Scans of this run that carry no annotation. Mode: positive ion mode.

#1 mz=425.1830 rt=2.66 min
425.1767 / 32, 423.2278 / 13,
408.1665 / 24, 407.1786 / 100,
322.1597 / 15, 306.1374 / 17,
303.6695 / 16, 235.1157 / 12,
221.1368 / 20, 177.1148 / 34,
147.0621 / 19, 133.0867 / 75,
103.0387 / 82, 89.0579 / 26

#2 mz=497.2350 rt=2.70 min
497.2351 / 100, 495.2379 / 14,
426.1282 / 1, 383.4672 / 1,
361.1968 / 1, 327.0827 / 1,
313.2054 / 1, 301.1090 / 1,
271.0719 / 1, 264.0617 / 1,
213.0531 / 1, 177.1087 / 1,
161.0739 / 1, 159.0967 / 1

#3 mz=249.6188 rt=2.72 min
233.0700 / 40, 227.1036 / 100,
207.0536 / 58, 205.0923 / 66,
205.0357 / 6, 196.0895 / 16,
189.0431 / 32, 183.0777 / 34,
174.0738 / 5, 163.0262 / 25,
161.0643 / 40, 152.0594 / 6,
145.0162 / 17, 89.0590 / 13

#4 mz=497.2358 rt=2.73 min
497.2358 / 85, 495.2410 / 100,
437.2370 / 12

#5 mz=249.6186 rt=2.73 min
233.0695 / 37, 227.1052 / 100,
207.0527 / 37, 205.0920 / 33,
196.0851 / 14, 189.0423 / 26,
183.0780 / 21, 174.0771 / 8,
163.0263 / 20, 161.0664 / 40,
145.0174 / 12, 139.0516 / 11,
126.0432 / 9, 89.0593 / 5

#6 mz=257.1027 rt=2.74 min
257.1018 / 100, 249.0434 / 22,
235.0918 / 18, 231.0266 / 11,
218.0925 / 14, 205.0870 / 26,
205.0139 / 34, 204.0718 / 26,
182.0602 / 14, 160.9863 / 14,
160.0464 / 36, 159.0339 / 10,
147.0391 / 46, 138.0329 / 28

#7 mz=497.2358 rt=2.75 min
497.2390 / 18, 495.2410 / 100,
438.2388 / 3, 437.2355 / 11

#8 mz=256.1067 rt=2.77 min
256.1057 / 100, 227.1130 / 9,
205.0911 / 24, 205.0194 / 16,
204.0708 / 8, 183.0776 / 19,
177.0418 / 8, 174.0706 / 8,
168.0537 / 20, 161.0648 / 10,
160.0441 / 9, 152.0580 / 10,
147.0411 / 20, 138.0316 / 9

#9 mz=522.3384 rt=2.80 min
522.3388 / 5, 520.3331 / 89,
505.3116 / 5, 504.3097 / 23,
503.3066 / 100, 459.2814 / 3,
309.1900 / 4, 265.1628 / 4,
221.1382 / 8, 177.1121 / 23,
134.0894 / 3, 133.0856 / 48,
89.0594 / 44, 87.0441 / 4

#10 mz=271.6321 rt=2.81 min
251.0796 / 36, 249.1177 / 100,
233.0704 / 34, 227.1048 / 44,
207.0541 / 33, 205.0931 / 12,
196.0868 / 16, 189.0426 / 23,
183.0795 / 17, 174.0731 / 12,
163.0285 / 30, 161.0658 / 28,
145.0166 / 32, 139.0530 / 9

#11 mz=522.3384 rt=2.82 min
522.3386 / 5, 520.3329 / 87,
505.3104 / 5, 504.3095 / 22,
503.3064 / 100, 459.2780 / 3,
309.1913 / 3, 271.1304 / 9,
265.1639 / 5, 221.1374 / 8,
177.1120 / 23, 133.0856 / 48,
89.0593 / 45, 87.0435 / 4

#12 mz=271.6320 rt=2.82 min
251.0791 / 41, 249.1183 / 100,
233.0682 / 45, 227.1043 / 55,
218.0979 / 12, 207.0541 / 59,
205.0901 / 12, 196.0880 / 13,
189.0428 / 29, 183.0778 / 32,
174.0723 / 13, 163.0286 / 24,
161.0645 / 29, 139.0514 / 12

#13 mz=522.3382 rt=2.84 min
522.3384 / 6, 520.3326 / 92,
505.3128 / 5, 504.3097 / 22,
503.3060 / 100, 459.2812 / 3,
309.1927 / 3, 271.1304 / 6,
265.1639 / 4, 221.1376 / 8,
177.1125 / 22, 133.0855 / 47,
89.0594 / 45, 87.0437 / 3

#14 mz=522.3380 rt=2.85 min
522.3395 / 5, 520.3333 / 89,
505.3127 / 5, 504.3100 / 23,
503.3071 / 100, 459.2822 / 3,
309.1893 / 3, 265.1639 / 4,
221.1375 / 7, 177.1117 / 22,
134.0882 / 3, 133.0858 / 43,
89.0593 / 39, 87.0436 / 3

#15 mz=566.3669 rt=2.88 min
566.3649 / 6, 564.3583 / 100,
549.3388 / 4, 548.3364 / 17,
547.3330 / 64, 353.2159 / 2,
309.1889 / 2, 265.1648 / 3,
221.1372 / 4, 177.1114 / 15,
134.0889 / 3, 133.0856 / 36,
89.0593 / 30, 87.0435 / 2

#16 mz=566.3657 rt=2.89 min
566.3643 / 6, 564.3594 / 100,
549.3390 / 4, 548.3358 / 18,
547.3327 / 69, 503.3065 / 2,
309.1902 / 3, 293.1437 / 3,
265.1647 / 4, 221.1375 / 5,
177.1119 / 14, 133.0857 / 28,
89.0595 / 26, 87.0438 / 3

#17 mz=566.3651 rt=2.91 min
566.3641 / 6, 564.3593 / 100,
549.3380 / 4, 548.3350 / 17,
547.3326 / 68, 309.1909 / 2,
293.1435 / 4, 265.1641 / 3,
221.1385 / 5, 177.1120 / 14,
134.0894 / 2, 133.0856 / 33,
89.0594 / 33, 87.0441 / 3

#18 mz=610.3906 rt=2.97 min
610.3909 / 7, 608.3853 / 100,
593.3629 / 3, 592.3608 / 13,
591.3591 / 48, 265.1643 / 2,
221.1372 / 3, 177.1119 / 12,
133.0856 / 27, 89.0594 / 26,
87.0438 / 3

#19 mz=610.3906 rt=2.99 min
610.3903 / 6, 608.3857 / 100,
593.3654 / 3, 592.3609 / 13,
591.3590 / 48, 315.1568 / 2,
265.1636 / 2, 221.1379 / 4,
177.1121 / 13, 134.0892 / 3,
133.0858 / 32, 89.0593 / 29,
87.0438 / 3

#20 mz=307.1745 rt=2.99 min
283.1814 / 6, 221.1400 / 10,
210.1138 / 11, 188.1013 / 20,
178.1179 / 13, 177.1099 / 22,
175.0581 / 6, 166.0909 / 31,
144.0773 / 22, 133.0853 / 65,
131.0297 / 5, 93.0906 / 6,
90.0613 / 13, 89.0595 / 100

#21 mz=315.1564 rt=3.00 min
315.1563 / 100, 293.1441 / 11,
277.0943 / 4, 271.1292 / 4,
251.0810 / 4, 233.0706 / 5,
207.0535 / 4, 189.0431 / 4,
188.1043 / 2, 166.0896 / 2,
163.0266 / 3, 161.0647 / 3,
133.0857 / 2, 89.0594 / 4

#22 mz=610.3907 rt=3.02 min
610.3918 / 7, 608.3853 / 100,
593.3635 / 3, 592.3624 / 12,
591.3583 / 47, 221.1389 / 3,
177.1117 / 12, 134.0886 / 3,
133.0856 / 26, 89.0595 / 25,
87.0444 / 2

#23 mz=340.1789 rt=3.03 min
340.1787 / 100, 338.6721 / 1,
338.1736 / 7, 337.6751 / 2,
330.6947 / 1, 316.1661 / 1,
188.1038 / 1, 177.1130 / 1,
167.0939 / 1, 144.0762 / 1,
134.0897 / 1, 133.0836 / 2,
89.0594 / 6

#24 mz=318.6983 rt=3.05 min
221.1378 / 6, 199.1261 / 4,
177.1120 / 36, 168.1079 / 4,
155.0997 / 26, 146.0945 / 9,
134.0900 / 5, 133.0855 / 90,
124.0803 / 26, 111.0724 / 4,
102.0675 / 25, 89.0592 / 100,
87.0440 / 4, 80.0544 / 20

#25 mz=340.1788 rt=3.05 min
340.1788 / 100, 338.6725 / 1,
338.1709 / 6, 337.6709 / 1,
329.6890 / 1, 255.0699 / 1,
233.0693 / 1, 188.1000 / 1,
166.0916 / 2, 144.0775 / 1,
133.0891 / 1, 129.0523 / 1,
89.0589 / 4

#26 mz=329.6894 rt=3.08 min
287.1506 / 4, 283.1742 / 8,
232.1275 / 5, 221.1360 / 14,
210.1217 / 4, 188.1051 / 16,
177.1110 / 24, 175.0973 / 5,
166.0893 / 35, 144.0774 / 70,
133.0849 / 57, 122.0655 / 8,
90.0618 / 11, 89.0591 / 100

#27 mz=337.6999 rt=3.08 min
321.1186 / 18, 315.6622 / 16,
315.1557 / 37, 277.0957 / 16,
251.0803 / 16, 233.0672 / 18,
232.1322 / 16, 210.1178 / 30,
188.1031 / 35, 177.1051 / 22,
166.0901 / 55, 144.0773 / 46,
133.0854 / 47, 89.0592 / 100

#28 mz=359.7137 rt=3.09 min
351.7023 / 10, 351.2025 / 52,
337.6698 / 10, 277.0941 / 10,
233.0686 / 13, 232.1310 / 11,
210.1185 / 29, 207.0538 / 11,
188.1040 / 43, 177.1123 / 24,
166.0893 / 35, 144.0774 / 40,
133.0853 / 84, 89.0594 / 100

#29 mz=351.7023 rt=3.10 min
283.1765 / 4, 232.1295 / 7,
221.1405 / 8, 210.1166 / 8,
188.1033 / 37, 177.1133 / 27,
175.0953 / 5, 166.0908 / 61,
144.0771 / 75, 134.0932 / 4,
133.0858 / 65, 122.0637 / 4,
89.0597 / 100, 87.0432 / 4

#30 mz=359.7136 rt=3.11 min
351.7022 / 16, 351.2004 / 64,
337.1701 / 12, 277.0983 / 11,
254.1423 / 14, 232.1297 / 18,
210.1163 / 29, 207.0540 / 10,
188.1029 / 39, 177.1130 / 36,
166.0903 / 67, 144.0768 / 55,
133.0856 / 64, 89.0593 / 100

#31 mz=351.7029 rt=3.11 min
232.1287 / 8, 221.1394 / 10,
210.1159 / 13, 188.1025 / 31,
178.1177 / 5, 177.1120 / 31,
166.0909 / 53, 144.0771 / 79,
134.0898 / 5, 133.0851 / 62,
131.0696 / 6, 124.0795 / 5,
90.0634 / 8, 89.0594 / 100

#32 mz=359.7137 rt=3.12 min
351.6991 / 12, 351.2037 / 41,
337.1710 / 18, 233.0717 / 11,
232.1286 / 18, 221.1382 / 13,
210.1152 / 24, 189.0424 / 9,
188.1032 / 50, 177.1118 / 32,
166.0910 / 57, 144.0771 / 54,
133.0855 / 68, 89.0595 / 100

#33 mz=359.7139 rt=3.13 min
351.7020 / 17, 351.2017 / 57,
340.7159 / 9, 254.1428 / 10,
232.1294 / 19, 221.1394 / 9,
210.1156 / 29, 188.1039 / 54,
177.1113 / 33, 166.0894 / 66,
144.0765 / 54, 133.0853 / 64,
90.0619 / 10, 89.0592 / 100

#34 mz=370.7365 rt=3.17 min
362.2250 / 10, 243.1529 / 8,
221.1393 / 19, 199.1254 / 17,
177.1119 / 46, 166.0889 / 11,
155.0992 / 22, 146.0925 / 8,
144.0763 / 9, 133.0858 / 85,
124.0801 / 13, 102.0677 / 9,
89.0593 / 100, 80.0545 / 13

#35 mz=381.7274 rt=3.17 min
373.7164 / 15, 373.2137 / 39,
362.2223 / 13, 254.1424 / 13,
233.0719 / 9, 232.1301 / 17,
221.1394 / 14, 210.1171 / 40,
188.1029 / 52, 177.1127 / 34,
166.0905 / 54, 144.0772 / 41,
133.0850 / 90, 89.0592 / 100

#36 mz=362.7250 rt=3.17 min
221.1371 / 10, 199.1259 / 8,
177.1126 / 40, 155.0990 / 25,
146.0935 / 7, 134.0906 / 3,
133.0856 / 100, 131.0710 / 3,
124.0807 / 22, 102.0677 / 21,
90.0621 / 3, 89.0592 / 100,
87.0431 / 4, 80.0542 / 20

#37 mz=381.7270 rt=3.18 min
373.7144 / 13, 373.2144 / 42,
362.7256 / 16, 362.2216 / 16,
254.1422 / 8, 232.1285 / 17,
221.1407 / 17, 210.1172 / 28,
188.1037 / 48, 177.1120 / 40,
166.0905 / 49, 144.0766 / 44,
133.0857 / 83, 89.0594 / 100

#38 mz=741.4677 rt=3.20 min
741.4658 / 100, 725.4401 / 3,
724.4423 / 14, 723.4375 / 53,
679.4139 / 3, 515.3088 / 6,
353.2107 / 3, 221.1328 / 7,
177.1124 / 49, 175.0911 / 6,
133.0856 / 67, 131.0686 / 5,
89.0589 / 67, 87.0422 / 8

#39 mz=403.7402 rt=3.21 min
395.7271 / 11, 395.2271 / 46,
384.7388 / 10, 384.2399 / 21,
254.1436 / 15, 232.1310 / 24,
221.1393 / 23, 210.1160 / 26,
188.1034 / 40, 177.1119 / 37,
166.0907 / 38, 144.0767 / 43,
133.0849 / 82, 89.0590 / 100

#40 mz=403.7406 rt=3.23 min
395.7259 / 13, 395.2286 / 28,
384.7422 / 12, 384.2380 / 13,
254.1435 / 12, 232.1317 / 23,
221.1390 / 16, 210.1161 / 24,
188.1023 / 25, 177.1122 / 40,
166.0896 / 44, 144.0763 / 29,
133.0854 / 82, 89.0594 / 100

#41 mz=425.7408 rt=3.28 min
417.7442 / 15, 417.2404 / 49,
406.2498 / 14, 254.1417 / 29,
232.1272 / 23, 221.1385 / 17,
210.1162 / 43, 199.1263 / 10,
188.1026 / 41, 177.1118 / 52,
166.0904 / 31, 144.0766 / 29,
133.0856 / 100, 89.0590 / 83

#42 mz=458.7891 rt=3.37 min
457.2367 / 10, 243.1539 / 14,
221.1391 / 32, 199.1279 / 20,
188.1044 / 20, 177.1121 / 69,
166.0903 / 21, 155.0973 / 15,
144.0786 / 21, 134.0904 / 8,
133.0858 / 100, 102.0677 / 8,
89.0596 / 81, 87.0427 / 14

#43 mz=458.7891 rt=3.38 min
457.2426 / 16, 450.2689 / 13,
243.1507 / 19, 221.1406 / 27,
199.1257 / 31, 188.1033 / 12,
177.1123 / 70, 175.0971 / 13,
166.0907 / 15, 155.0981 / 18,
144.0748 / 8, 133.0849 / 100,
89.0588 / 84, 87.0450 / 9

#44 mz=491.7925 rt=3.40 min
483.7807 / 37, 483.2801 / 72,
481.3037 / 22, 480.8029 / 21,
472.2890 / 25, 254.1443 / 35,
232.1308 / 27, 210.1154 / 27,
188.1044 / 35, 177.1114 / 46,
166.0898 / 35, 144.0773 / 23,
133.0854 / 85, 89.0594 / 100

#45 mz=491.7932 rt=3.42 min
491.7913 / 14, 483.7793 / 13,
483.2799 / 41, 480.8031 / 15,
254.1420 / 10, 232.1321 / 20,
221.1378 / 23, 210.1153 / 16,
188.1041 / 28, 177.1107 / 33,
166.0909 / 31, 144.0773 / 18,
133.0858 / 100, 89.0595 / 78

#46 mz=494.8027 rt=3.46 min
265.1680 / 6, 243.1518 / 6,
221.1368 / 39, 199.1264 / 14,
177.1118 / 53, 168.1064 / 6,
155.1001 / 18, 146.0947 / 13,
133.0850 / 79, 131.0688 / 9,
124.0805 / 8, 117.0902 / 7,
102.0675 / 19, 89.0595 / 100

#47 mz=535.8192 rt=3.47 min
535.8167 / 85, 528.3157 / 16,
527.8079 / 22, 527.3099 / 71,
525.3332 / 24, 524.8432 / 23,
254.1432 / 20, 232.1331 / 22,
188.1060 / 36, 177.1127 / 48,
166.0920 / 22, 144.0750 / 15,
133.0855 / 75, 89.0595 / 100

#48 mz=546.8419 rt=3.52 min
546.8371 / 10, 545.2869 / 20,
538.8281 / 9, 254.1402 / 9,
243.1464 / 12, 221.1391 / 22,
210.1212 / 12, 199.1268 / 24,
188.1050 / 12, 177.1125 / 51,
166.0916 / 10, 144.0784 / 10,
133.0853 / 100, 89.0592 / 56

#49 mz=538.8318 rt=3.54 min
265.1658 / 11, 243.1512 / 21,
221.1376 / 25, 219.1244 / 8,
199.1257 / 35, 177.1125 / 55,
155.1021 / 10, 146.0942 / 8,
134.0871 / 10, 133.0849 / 100,
131.0714 / 13, 124.0807 / 9,
102.0669 / 17, 89.0587 / 77

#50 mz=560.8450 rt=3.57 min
558.3307 / 13, 265.1655 / 10,
243.1501 / 12, 221.1387 / 28,
199.1251 / 22, 177.1122 / 71,
155.1004 / 20, 134.0952 / 8,
133.0839 / 61, 124.0805 / 15,
102.0677 / 16, 89.0594 / 100,
87.0426 / 12, 80.0550 / 11

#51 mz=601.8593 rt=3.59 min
601.8597 / 100, 599.8843 / 21,
599.3818 / 22, 593.8487 / 46,
593.3443 / 57, 591.3772 / 35,
590.8702 / 56, 276.1542 / 23,
232.1317 / 30, 221.1374 / 31,
188.1034 / 24, 177.1103 / 66,
133.0855 / 100, 89.0591 / 85

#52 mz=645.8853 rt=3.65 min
645.8864 / 100, 643.9164 / 25,
643.4053 / 36, 637.8745 / 20,
637.3737 / 33, 635.3950 / 32,
634.8917 / 38, 232.1331 / 11,
221.1366 / 14, 177.1125 / 28,
144.0762 / 10, 133.0858 / 57,
89.0606 / 29, 87.0424 / 11

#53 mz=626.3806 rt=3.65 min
624.3764 / 8, 624.0318 / 21,
623.8693 / 10, 623.0316 / 100,
622.0358 / 6, 615.3436 / 6,
476.9871 / 7, 246.9268 / 7,
243.1474 / 14, 221.1337 / 7,
199.1272 / 10, 177.1123 / 33,
133.0867 / 45, 89.0594 / 22

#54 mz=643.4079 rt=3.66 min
643.4111 / 54, 641.3559 / 29,
638.3683 / 14, 637.8675 / 40,
637.3717 / 46, 635.4015 / 25,
634.8900 / 32, 243.1520 / 13,
221.1377 / 34, 177.1076 / 26,
133.0852 / 100, 90.0637 / 16,
89.0593 / 86, 87.0427 / 14

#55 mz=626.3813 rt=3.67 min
624.0343 / 28, 623.0326 / 100,
541.0017 / 9, 478.9880 / 4,
415.9663 / 4, 331.9516 / 5,
287.9489 / 5, 245.9368 / 6,
243.1507 / 5, 221.1390 / 5,
177.1113 / 10, 133.0851 / 14,
124.0796 / 5, 89.0594 / 11

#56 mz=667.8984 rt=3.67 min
667.8997 / 100, 665.9238 / 33,
665.4209 / 29, 659.3818 / 33,
657.9137 / 10, 657.4092 / 16,
656.9173 / 17, 221.1405 / 14,
193.0523 / 10, 177.1112 / 24,
134.0893 / 9, 133.0840 / 37,
89.0589 / 27, 87.0424 / 10

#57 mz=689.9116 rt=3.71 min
689.9114 / 100, 687.9441 / 41,
687.4217 / 48, 681.9013 / 28,
681.3922 / 23, 679.4257 / 21,
678.9197 / 79, 673.3084 / 19,
649.2931 / 29, 276.1559 / 24,
208.1386 / 21, 199.1266 / 18,
133.0850 / 55, 89.0605 / 69

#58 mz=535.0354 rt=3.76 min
535.0395 / 100, 533.3028 / 31,
533.2621 / 10, 405.1065 / 10,
391.1746 / 9, 348.9771 / 18,
303.9950 / 12, 302.9892 / 39,
301.9808 / 31, 201.9657 / 21,
190.0680 / 14, 188.0765 / 22,
183.9500 / 21, 155.1049 / 11

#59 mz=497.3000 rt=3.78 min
480.2796 / 13, 479.2847 / 50,
215.1293 / 97, 197.1171 / 15,
188.1008 / 19, 177.1123 / 100,
166.0879 / 17, 155.0994 / 26,
146.0938 / 14, 133.0857 / 63,
125.0955 / 17, 124.0790 / 19,
102.0684 / 17, 89.0592 / 60

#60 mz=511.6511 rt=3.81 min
497.2999 / 16, 479.2918 / 33,
254.1408 / 15, 215.1276 / 100,
215.0439 / 15, 199.1227 / 29,
197.1229 / 16, 177.1125 / 42,
166.0921 / 18, 135.1087 / 13,
133.0848 / 73, 111.0745 / 17,
89.0596 / 75, 87.0427 / 13

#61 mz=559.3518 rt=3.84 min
559.3519 / 12, 557.3131 / 9,
542.3210 / 6, 541.3229 / 21,
524.3242 / 4, 523.3103 / 22,
347.2057 / 7, 303.1821 / 8,
259.1549 / 11, 217.1395 / 6,
216.1324 / 14, 215.1281 / 100,
133.0849 / 10, 89.0589 / 6

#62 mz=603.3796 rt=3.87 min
603.3788 / 26, 585.3514 / 24,
567.3372 / 34, 304.1828 / 7,
303.1799 / 20, 260.1570 / 8,
259.1562 / 15, 216.1292 / 19,
215.1286 / 100, 197.1186 / 8,
180.1015 / 7, 177.1130 / 9,
133.0854 / 14, 89.0598 / 11

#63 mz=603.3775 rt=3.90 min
603.3806 / 15, 601.3299 / 8,
586.3560 / 4, 585.3486 / 12,
568.3409 / 4, 567.3367 / 14,
347.2045 / 5, 303.1795 / 8,
259.1551 / 17, 216.1311 / 7,
215.1272 / 100, 180.1025 / 5,
133.0876 / 6, 89.0627 / 4

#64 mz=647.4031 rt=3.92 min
647.4025 / 15, 629.3774 / 19,
612.3764 / 3, 611.3622 / 10,
479.2873 / 4, 347.2078 / 5,
303.1805 / 9, 259.1552 / 21,
216.1326 / 18, 215.1271 / 100,
189.1111 / 3, 177.1097 / 5,
133.0858 / 9, 89.0589 / 8

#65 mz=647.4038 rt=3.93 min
647.4034 / 21, 644.0120 / 5,
630.3755 / 4, 629.3806 / 11,
611.3588 / 11, 347.2082 / 3,
303.1790 / 13, 260.1530 / 9,
259.1516 / 13, 216.1303 / 8,
215.1269 / 100, 171.1047 / 3,
133.0870 / 8, 89.0576 / 9

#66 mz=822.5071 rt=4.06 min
822.5101 / 100, 806.4780 / 6,
805.4764 / 5, 787.4365 / 5,
753.1924 / 5, 619.8300 / 6,
303.1795 / 18, 259.1547 / 14,
216.1322 / 10, 215.1281 / 55,
213.1500 / 5, 213.0498 / 5,
133.0841 / 12, 89.0628 / 6

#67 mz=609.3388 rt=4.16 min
609.3436 / 37, 389.0836 / 7,
305.1990 / 6, 305.1437 / 18,
287.1398 / 6, 254.1380 / 10,
253.1424 / 100, 180.1009 / 38,
168.1113 / 8, 155.1025 / 7,
144.0728 / 6, 133.0825 / 9,
117.9990 / 6, 102.0607 / 7

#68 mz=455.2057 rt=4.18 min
455.2056 / 100, 437.2024 / 15,
413.1974 / 15, 353.1773 / 10,
281.1166 / 10, 246.1172 / 10,
245.1538 / 9, 245.1182 / 11,
237.1302 / 11, 173.1293 / 9,
167.0675 / 10, 156.0934 / 12,
131.0865 / 13, 95.0492 / 20

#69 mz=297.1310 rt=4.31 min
297.1277 / 100, 271.1243 / 10,
248.8854 / 8, 237.0747 / 19,
219.2174 / 9, 218.1379 / 8,
213.0625 / 8, 208.0523 / 9,
183.1038 / 11, 137.0919 / 8,
133.0832 / 8, 109.0704 / 10,
95.0852 / 9, 81.0689 / 7

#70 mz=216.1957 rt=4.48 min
216.1931 / 100, 198.2202 / 6,
198.1833 / 12, 195.0053 / 6,
175.1857 / 5, 174.1860 / 83,
174.1638 / 5, 164.9985 / 5,
158.0674 / 6, 156.1734 / 7,
117.0619 / 4, 113.0976 / 3,
95.0896 / 5, 86.0968 / 4

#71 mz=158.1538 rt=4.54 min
158.1560 / 100, 146.9595 / 16,
131.9762 / 6, 124.9945 / 5,
97.9690 / 7, 74.9305 / 6

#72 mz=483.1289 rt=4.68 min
483.1287 / 100, 481.2067 / 12,
399.0124 / 10, 314.1684 / 10,
296.0596 / 11, 295.0508 / 18,
261.0802 / 10, 243.0485 / 10,
190.0343 / 18, 174.1026 / 10,
157.0898 / 10, 154.9998 / 10,
152.0691 / 10, 123.0793 / 10

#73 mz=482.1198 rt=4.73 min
482.1228 / 26, 479.3068 / 10,
309.8429 / 6, 296.0569 / 16,
295.0569 / 100, 274.1817 / 8,
195.1278 / 7, 190.0311 / 60,
154.0276 / 7, 137.0093 / 10,
119.0825 / 5, 109.1049 / 8,
97.0723 / 8, 96.0832 / 7

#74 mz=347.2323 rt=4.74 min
347.2347 / 100, 331.2104 / 4,
328.2787 / 4, 287.2033 / 8,
221.0931 / 11, 218.0813 / 6,
209.0859 / 4, 204.1036 / 6,
175.0846 / 7, 158.0601 / 12,
149.0722 / 14, 148.0761 / 4,
134.0957 / 4, 79.0516 / 5

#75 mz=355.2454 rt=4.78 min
355.2484 / 100, 353.2097 / 7,
339.1987 / 7, 312.8390 / 6,
295.1464 / 13, 253.1799 / 8,
247.0295 / 11, 226.1666 / 7,
197.0310 / 7, 185.0657 / 7,
84.9588 / 7, 83.0853 / 8,
81.0697 / 8, 80.9466 / 7

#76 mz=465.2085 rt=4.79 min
465.2144 / 100, 463.3210 / 12,
463.2692 / 8, 429.0327 / 11,
406.2028 / 12, 405.1970 / 12,
383.0724 / 9, 277.1110 / 14,
214.1718 / 10, 202.9797 / 11,
185.1568 / 8, 173.0902 / 8,
149.0984 / 8, 91.0535 / 9

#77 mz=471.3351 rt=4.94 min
471.3354 / 4, 454.3111 / 4,
453.3069 / 13, 172.1416 / 10,
171.1380 / 100, 133.0857 / 4

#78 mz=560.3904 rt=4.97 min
558.3849 / 42, 542.3605 / 6,
541.3577 / 22, 177.1121 / 4,
172.1412 / 13, 171.1379 / 100,
133.0854 / 7, 89.0590 / 6

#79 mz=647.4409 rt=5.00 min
647.4420 / 23, 630.4174 / 6,
629.4117 / 13, 177.1117 / 2,
172.1418 / 11, 171.1380 / 100,
133.0857 / 10, 89.0587 / 4

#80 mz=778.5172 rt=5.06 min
778.5199 / 100, 763.4957 / 2,
762.4856 / 3, 761.4943 / 13,
343.1407 / 2, 221.1406 / 3,
215.1637 / 2, 177.1128 / 2,
172.1416 / 8, 171.1382 / 81,
133.0843 / 11, 89.0577 / 4

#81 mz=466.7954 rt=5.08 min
441.2710 / 5, 408.2069 / 5,
355.1201 / 12, 297.2451 / 9,
287.1553 / 6, 233.1853 / 5,
199.1037 / 5, 177.0150 / 5,
173.1421 / 5, 172.1380 / 7,
171.1363 / 100, 137.0252 / 5,
109.1046 / 5, 89.0599 / 15

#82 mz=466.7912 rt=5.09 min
465.2668 / 7, 464.2925 / 5,
414.1725 / 7, 395.2285 / 7,
391.1449 / 11, 339.1998 / 6,
232.1312 / 6, 188.1029 / 5,
177.1121 / 8, 172.1391 / 15,
171.1389 / 100, 133.0914 / 10,
127.1106 / 6, 89.0584 / 21

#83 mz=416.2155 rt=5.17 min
391.1492 / 3, 341.2117 / 2,
282.1458 / 2, 258.9923 / 2,
221.1522 / 3, 173.0779 / 3,
157.1068 / 2, 135.0802 / 18,
133.0996 / 3, 129.0537 / 3,
120.0876 / 10, 119.0846 / 100,
95.0360 / 2

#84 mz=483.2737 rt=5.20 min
481.2408 / 8, 466.2640 / 5,
465.2795 / 8, 447.2424 / 12,
434.1048 / 5, 391.2286 / 6,
312.2609 / 26, 311.2587 / 100,
237.2214 / 6, 173.0205 / 5,
136.1253 / 5, 135.1146 / 5,
121.1030 / 11, 98.9827 / 11

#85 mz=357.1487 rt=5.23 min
357.1486 / 100, 355.2308 / 12,
341.2263 / 4, 337.3011 / 7,
314.1859 / 7, 312.2073 / 9,
312.1620 / 8, 291.0519 / 5,
254.1440 / 6, 147.1124 / 4,
141.0958 / 6, 137.0603 / 3,
133.0662 / 5, 132.1016 / 7

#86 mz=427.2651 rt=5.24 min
427.2643 / 12, 409.2552 / 8,
408.2483 / 18, 366.2145 / 6,
365.2109 / 9, 286.2490 / 20,
285.2440 / 100, 285.2048 / 4,
255.2505 / 5, 254.2515 / 10,
216.0632 / 10, 171.1376 / 4,
142.0282 / 5, 83.0870 / 8

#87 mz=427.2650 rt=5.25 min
427.2689 / 5, 425.2882 / 4,
409.2437 / 5, 408.2485 / 11,
365.2107 / 6, 318.1955 / 3,
287.2521 / 4, 286.2452 / 24,
285.2431 / 100, 273.2599 / 3,
254.2461 / 9, 216.0643 / 4,
211.2045 / 5, 155.0055 / 4

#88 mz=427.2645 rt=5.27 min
425.3108 / 4, 425.2368 / 4,
425.2128 / 5, 411.2742 / 4,
410.2640 / 4, 408.2535 / 17,
365.2199 / 6, 287.2498 / 3,
286.2494 / 13, 285.2427 / 100,
254.2466 / 5, 216.0635 / 8,
215.0902 / 3, 211.2072 / 7

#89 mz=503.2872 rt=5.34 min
503.2803 / 100, 501.3155 / 28,
482.7195 / 14, 429.2660 / 15,
334.2394 / 12, 307.2152 / 13,
297.9902 / 15, 295.2010 / 13,
247.1586 / 18, 195.0028 / 18,
193.1648 / 17, 187.1578 / 12,
159.1189 / 18, 83.0842 / 21

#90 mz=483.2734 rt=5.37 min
481.2493 / 3, 447.2528 / 11,
442.3030 / 3, 441.2266 / 3,
391.2287 / 3, 313.2778 / 4,
312.2560 / 14, 311.2565 / 100,
237.2119 / 4, 155.0095 / 9,
139.0772 / 3, 123.1159 / 4,
81.0717 / 4, 79.0529 / 4

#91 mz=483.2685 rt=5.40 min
481.2707 / 7, 481.2287 / 5,
465.3492 / 4, 447.2498 / 9,
351.0852 / 4, 314.2767 / 4,
313.2749 / 24, 312.2632 / 14,
311.2570 / 100, 156.0235 / 4,
155.0140 / 6, 137.1370 / 4,
121.1013 / 7, 87.0419 / 5

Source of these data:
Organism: Homo sapiens
MS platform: maXis
Study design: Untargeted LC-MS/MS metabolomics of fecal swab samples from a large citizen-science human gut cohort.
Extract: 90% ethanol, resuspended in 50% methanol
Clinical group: unhealthy (not otherwise specified)
Material: feces
Data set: AmericanGut3K dataset
